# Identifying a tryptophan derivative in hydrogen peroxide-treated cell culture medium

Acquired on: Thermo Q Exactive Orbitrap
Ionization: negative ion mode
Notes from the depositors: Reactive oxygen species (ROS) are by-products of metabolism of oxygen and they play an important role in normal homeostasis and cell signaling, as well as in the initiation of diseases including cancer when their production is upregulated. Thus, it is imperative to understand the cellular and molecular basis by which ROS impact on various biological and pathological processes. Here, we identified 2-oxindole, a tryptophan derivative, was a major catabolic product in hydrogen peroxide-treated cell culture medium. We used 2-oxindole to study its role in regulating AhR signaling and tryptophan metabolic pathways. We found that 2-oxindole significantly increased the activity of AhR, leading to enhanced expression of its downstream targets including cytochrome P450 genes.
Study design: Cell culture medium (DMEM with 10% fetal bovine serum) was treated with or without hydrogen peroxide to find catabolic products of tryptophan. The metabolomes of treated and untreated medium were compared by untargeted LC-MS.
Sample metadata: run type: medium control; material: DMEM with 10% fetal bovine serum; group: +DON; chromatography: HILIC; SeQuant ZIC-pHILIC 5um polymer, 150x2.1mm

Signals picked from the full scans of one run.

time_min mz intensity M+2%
11.21 305.148 2.8e4 -
11.21 296.148 2.2e4 -
11.24 148.071 1.6e5 -
11.24 206.036 1.3e5 -
11.24 130.086 1.2e5 -
11.24 234.061 1.1e5 -
11.24 91.039 1.0e5 -
11.24 131.064 7.2e4 -
11.24 323.135 6.1e4 -
11.24 130.051 5.5e4 -
11.24 492.196 5.5e4 -
11.24 151.082 4.6e4 -
11.24 173.031 4.4e4 -
11.24 188.034 3.7e4 -
11.24 300.161 3.7e4 -
11.24 127.050 3.6e4 -
11.24 125.004 3.6e4 -
11.24 88.058 3.4e4 -
11.24 377.086 3.1e4 -
11.24 205.071 2.9e4 -
11.24 402.022 2.7e4 -
11.24 304.071 2.7e4 -
11.24 158.126 2.6e4 -
11.24 404.105 2.4e4 -
11.27 297.075 2.2e5 -
11.27 275.093 9.4e4 -
11.27 339.112 3.7e4 -
11.27 171.056 3.4e4 -
11.27 213.074 3.3e4 -
11.27 214.048 2.4e4 -
11.27 76.990 2.3e4 -
11.27 288.088 2.3e4 -
11.27 208.984 2.1e4 -
11.29 95.979 2.3e5 -
11.29 265.083 2.0e5 -
11.29 297.973 1.7e5 -
11.29 194.905 1.7e5 -
11.29 134.894 1.6e5 -
11.29 271.004 1.5e5 -
11.29 341.109 1.4e5 -
